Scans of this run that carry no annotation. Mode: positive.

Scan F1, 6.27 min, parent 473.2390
- 80.9465 [3]
- 306.2740 [7]
- 337.8269 [3]
- 388.0666 [4]
- 395.2230 [28]
- 413.2352 [26]
- 414.2398 [7]
- 415.2769 [5]
- 431.2467 [75]
- 431.4524 [3]
- 432.2473 [18]
- 436.2563 [4]
- 449.2571 [100]
- 450.2553 [8]
- 467.2717 [18]
- 468.2680 [3]

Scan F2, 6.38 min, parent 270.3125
- 100.1097 [5]
- 102.1252 [17]
- 158.9226 [5]
- 184.2014 [6]
- 186.2198 [53]
- 187.2247 [11]
- 270.3117 [100]

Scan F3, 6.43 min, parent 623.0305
- 289.9395 [4]
- 331.9489 [10]
- 349.9671 [4]
- 351.9602 [6]
- 393.9669 [13]
- 411.9798 [4]
- 413.9745 [9]
- 415.9693 [6]
- 455.9853 [13]
- 475.9928 [13]
- 477.9900 [23]
- 478.9878 [4]
- 540.0046 [83]
- 541.0047 [7]
- 558.0161 [25]
- 623.0308 [100]

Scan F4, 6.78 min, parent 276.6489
- 58.9587 [7]
- 67.0531 [12]
- 79.0543 [5]
- 81.0670 [9]
- 84.9576 [100]
- 93.0685 [9]
- 95.0832 [10]
- 109.9882 [8]
- 119.0836 [7]
- 123.0779 [7]
- 130.9994 [10]
- 132.9267 [7]
- 134.9215 [6]
- 134.9370 [7]
- 136.9833 [6]
- 139.0027 [10]
- 150.8910 [6]
- 154.9361 [6]
- 181.0363 [5]
- 192.9347 [6]
- 198.9391 [10]
- 201.0449 [9]
- 212.9440 [6]
- 244.9169 [5]
- 250.9366 [6]
- 252.9377 [6]
- 254.8851 [5]
- 256.2582 [6]

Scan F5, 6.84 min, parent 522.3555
- 86.0957 [17]
- 104.1051 [30]
- 124.9979 [12]
- 184.0701 [100]
- 185.0748 [6]
- 258.1103 [5]
- 339.2883 [6]
- 409.1326 [6]

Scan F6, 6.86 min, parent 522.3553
- 104.1050 [32]
- 105.1076 [3]
- 124.9986 [10]
- 184.0697 [100]
- 185.0725 [5]
- 194.9341 [4]
- 206.9251 [3]
- 245.1535 [3]
- 258.0920 [3]
- 262.9224 [3]
- 339.2884 [5]

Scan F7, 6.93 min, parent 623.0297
- 125.9889 [3]
- 289.9339 [3]
- 291.9355 [4]
- 329.9691 [3]
- 331.9567 [3]
- 349.9645 [4]
- 351.9593 [4]
- 393.9687 [9]
- 413.9725 [8]
- 415.9696 [11]
- 455.9846 [11]
- 475.9925 [13]
- 477.9903 [33]
- 478.9868 [3]
- 540.0066 [68]
- 541.0106 [11]
- 558.0173 [22]
- 623.0294 [100]

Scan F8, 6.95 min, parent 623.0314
- 289.9425 [4]
- 331.9512 [4]
- 393.9698 [19]
- 413.9745 [7]
- 415.9635 [5]
- 455.9818 [17]
- 457.9820 [7]
- 475.9982 [16]
- 477.9877 [30]
- 540.0065 [76]
- 541.0090 [13]
- 558.0134 [18]
- 559.0272 [4]
- 623.0306 [100]

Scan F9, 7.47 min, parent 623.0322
- 269.9327 [4]
- 329.9528 [4]
- 331.9500 [5]
- 351.9602 [5]
- 373.9628 [4]
- 393.9734 [11]
- 413.9778 [8]
- 415.9749 [9]
- 455.9916 [12]
- 457.9797 [4]
- 475.9954 [11]
- 477.9879 [24]
- 540.0070 [70]
- 541.0100 [8]
- 558.0179 [16]
- 623.0322 [100]

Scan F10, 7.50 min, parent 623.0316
- 331.9525 [8]
- 393.9669 [8]
- 413.9771 [11]
- 415.9746 [8]
- 455.9862 [16]
- 475.9977 [13]
- 477.9886 [30]
- 478.9843 [6]
- 540.0046 [78]
- 541.0144 [7]
- 558.0143 [22]
- 602.0175 [4]
- 623.0323 [100]

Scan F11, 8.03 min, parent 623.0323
- 289.9379 [6]
- 331.9527 [13]
- 333.9445 [4]
- 351.9595 [4]
- 352.9485 [4]
- 353.9568 [5]
- 393.9709 [13]
- 413.9745 [14]
- 415.9732 [10]
- 455.9875 [12]
- 457.9816 [5]
- 475.9925 [19]
- 477.9865 [38]
- 478.9868 [6]
- 540.0065 [87]
- 541.0051 [12]
- 558.0164 [27]
- 559.0146 [6]
- 623.0297 [100]

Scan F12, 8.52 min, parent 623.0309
- 289.9387 [8]
- 291.9366 [4]
- 331.9511 [9]
- 351.9615 [5]
- 393.9671 [20]
- 413.9750 [13]
- 415.9731 [12]
- 455.9847 [17]
- 457.9803 [6]
- 475.9939 [16]
- 477.9897 [25]
- 478.9918 [4]
- 540.0059 [96]
- 541.0082 [10]
- 558.0178 [31]
- 623.0316 [100]

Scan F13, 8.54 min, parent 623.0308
- 125.9896 [4]
- 269.9390 [5]
- 291.9398 [4]
- 292.9200 [5]
- 331.9501 [7]
- 351.9563 [4]
- 353.9556 [4]
- 373.9689 [4]
- 393.9709 [12]
- 395.9687 [6]
- 413.9751 [10]
- 415.9729 [10]
- 455.9883 [13]
- 457.9781 [5]
- 475.9844 [20]
- 477.9910 [24]
- 540.0057 [86]
- 541.0026 [9]
- 558.0132 [32]
- 623.0317 [100]

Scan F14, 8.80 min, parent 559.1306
- 286.0075 [3]
- 311.3067 [2]
- 357.0736 [4]
- 555.4113 [3]
- 559.1303 [100]

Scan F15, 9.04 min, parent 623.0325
- 125.9883 [4]
- 289.9425 [6]
- 331.9490 [6]
- 351.9574 [6]
- 353.9544 [6]
- 393.9673 [13]
- 413.9773 [11]
- 415.9711 [9]
- 455.9846 [11]
- 475.9912 [15]
- 477.9860 [27]
- 478.9881 [6]
- 540.0056 [75]
- 541.0072 [14]
- 558.0147 [30]
- 623.0324 [100]

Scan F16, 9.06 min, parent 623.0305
- 245.9353 [4]
- 331.9517 [12]
- 351.9600 [9]
- 393.9688 [16]
- 413.9720 [12]
- 415.9721 [13]
- 455.9873 [15]
- 457.9777 [7]
- 475.9944 [17]
- 477.9853 [34]
- 540.0053 [100]
- 541.0103 [12]
- 558.0176 [24]
- 623.0314 [96]

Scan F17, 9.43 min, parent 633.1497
- 64.9765 [2]
- 184.8883 [2]
- 223.0602 [2]
- 225.0498 [2]
- 301.0583 [4]
- 356.0681 [2]
- 357.0609 [2]
- 633.1480 [100]

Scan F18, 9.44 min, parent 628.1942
- 73.0451 [18]
- 80.9449 [9]
- 223.0597 [41]
- 223.0904 [8]
- 225.0441 [26]
- 227.0348 [8]
- 267.0063 [12]
- 267.9966 [10]
- 281.0475 [25]
- 283.0532 [8]
- 285.0034 [16]
- 297.0774 [8]
- 299.0582 [24]
- 300.0642 [9]
- 341.0144 [8]
- 355.0676 [100]
- 356.0746 [16]
- 357.0630 [28]
- 361.0212 [11]
- 371.0999 [30]
- 372.0934 [13]
- 373.0971 [10]

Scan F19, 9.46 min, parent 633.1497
- 73.0449 [2]
- 167.0585 [1]
- 224.0558 [2]
- 225.0411 [3]
- 267.1182 [1]
- 286.0160 [1]
- 299.0564 [2]
- 301.0657 [2]
- 355.0718 [1]
- 356.0726 [1]
- 357.0667 [2]
- 361.0218 [3]
- 633.1499 [100]

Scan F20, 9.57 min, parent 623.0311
- 284.8106 [4]
- 331.9539 [5]
- 393.9670 [19]
- 395.9632 [4]
- 413.9746 [8]
- 415.9697 [6]
- 455.9870 [13]
- 457.9770 [3]
- 475.9919 [16]
- 477.9892 [29]
- 478.9915 [4]
- 540.0037 [79]
- 541.0079 [7]
- 558.0154 [21]
- 623.0326 [100]

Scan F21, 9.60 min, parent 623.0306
- 331.9484 [5]
- 333.9514 [4]
- 351.9653 [5]
- 353.9547 [4]
- 373.9661 [4]
- 393.9694 [7]
- 413.9737 [5]
- 415.9710 [10]
- 455.9899 [12]
- 457.9823 [5]
- 475.9938 [16]
- 477.9894 [27]
- 478.9819 [4]
- 540.0038 [69]
- 541.0088 [12]
- 558.0227 [16]
- 623.0311 [100]

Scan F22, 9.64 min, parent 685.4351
- 80.9468 [12]
- 184.8819 [5]
- 295.1443 [6]
- 342.7645 [6]
- 413.2042 [7]
- 685.4351 [100]

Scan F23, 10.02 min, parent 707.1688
- 90.9771 [2]
- 163.0683 [2]
- 179.1018 [2]
- 210.0782 [2]
- 223.0589 [2]
- 284.8109 [2]
- 299.0615 [2]
- 355.0703 [5]
- 356.0693 [5]
- 357.0589 [5]
- 607.3965 [2]
- 707.1678 [100]

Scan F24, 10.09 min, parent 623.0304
- 247.9284 [4]
- 248.9798 [4]
- 331.9492 [11]
- 351.9587 [5]
- 393.9700 [15]
- 413.9766 [10]
- 415.9698 [10]
- 416.9542 [4]
- 455.9848 [20]
- 457.9820 [7]
- 475.9958 [16]
- 477.9905 [30]
- 478.9821 [4]
- 540.0053 [79]
- 541.0076 [13]
- 558.0153 [25]
- 623.0306 [100]

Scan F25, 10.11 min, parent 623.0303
- 331.9526 [5]
- 351.9578 [8]
- 393.9685 [14]
- 411.9786 [5]
- 413.9773 [10]
- 415.9709 [10]
- 455.9858 [14]
- 475.9926 [14]
- 477.9876 [28]
- 478.9908 [5]
- 540.0037 [90]
- 541.0086 [11]
- 558.0166 [34]
- 559.0146 [5]
- 602.0333 [4]
- 623.0319 [100]

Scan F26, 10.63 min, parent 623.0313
- 269.9341 [6]
- 289.9432 [5]
- 290.9229 [5]
- 311.9446 [4]
- 329.9569 [5]
- 331.9534 [7]
- 333.9447 [4]
- 349.9614 [4]
- 351.9545 [5]
- 352.9521 [4]
- 393.9752 [13]
- 395.9690 [5]
- 413.9767 [12]
- 415.9708 [9]
- 455.9843 [18]
- 457.9849 [6]
- 475.9970 [10]
- 477.9886 [38]
- 478.9723 [5]
- 540.0055 [91]
- 541.0127 [9]
- 558.0199 [34]
- 623.0297 [100]

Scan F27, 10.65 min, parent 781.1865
- 73.0461 [1]
- 167.0550 [2]
- 181.0822 [2]
- 223.0597 [2]
- 224.0640 [2]
- 271.1135 [1]
- 281.0492 [1]
- 283.0487 [2]
- 298.0761 [1]
- 299.0640 [3]
- 300.0599 [1]
- 301.0533 [3]
- 309.1606 [1]
- 355.0687 [7]
- 356.0683 [7]
- 357.0665 [8]
- 359.0270 [2]
- 361.0221 [2]
- 362.0240 [2]
- 371.0923 [1]
- 372.1051 [3]
- 373.0979 [5]
- 415.0363 [1]
- 430.0917 [2]
- 431.0865 [4]
- 446.1182 [2]
- 493.3172 [2]
- 781.1877 [100]

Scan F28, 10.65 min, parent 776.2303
- 80.9463 [8]
- 196.8691 [8]
- 216.9176 [10]
- 223.0604 [35]
- 224.0510 [10]
- 281.0481 [14]
- 285.0131 [17]
- 297.0792 [20]
- 298.0799 [9]
- 299.0592 [51]
- 300.0599 [21]
- 301.0606 [12]
- 341.0154 [18]
- 355.0688 [100]
- 356.0670 [25]
- 357.0647 [30]
- 359.0311 [19]
- 360.0210 [14]
- 361.0242 [15]
- 371.1005 [65]
- 372.0979 [13]
- 415.0396 [12]
- 429.0875 [31]
- 430.0829 [15]
- 431.0908 [12]
- 445.1156 [28]
- 447.1236 [7]
- 503.1158 [12]

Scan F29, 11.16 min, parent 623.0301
- 80.9441 [5]
- 90.9751 [8]
- 125.9883 [4]
- 186.8846 [4]
- 209.0775 [7]
- 216.9234 [5]
- 226.9470 [8]
- 248.9823 [5]
- 269.9279 [5]
- 290.9286 [4]
- 329.9637 [4]
- 331.9533 [9]
- 351.2315 [4]
- 351.9639 [9]
- 353.9471 [6]
- 371.9693 [5]
- 393.9693 [16]
- 395.9704 [9]
- 413.9779 [6]
- 415.9730 [12]
- 455.9832 [17]
- 475.9930 [9]
- 477.9870 [34]
- 540.0067 [77]
- 541.0139 [11]
- 558.0146 [34]
- 602.0167 [6]
- 623.0298 [100]

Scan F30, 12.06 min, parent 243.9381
- 107.0592 [6]
- 116.9483 [5]
- 124.0836 [100]
- 133.9718 [16]
- 148.0828 [14]

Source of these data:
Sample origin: Homo sapiens
Acquired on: maXis
Material: feces
Clinical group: Crohn's disease
Dataset: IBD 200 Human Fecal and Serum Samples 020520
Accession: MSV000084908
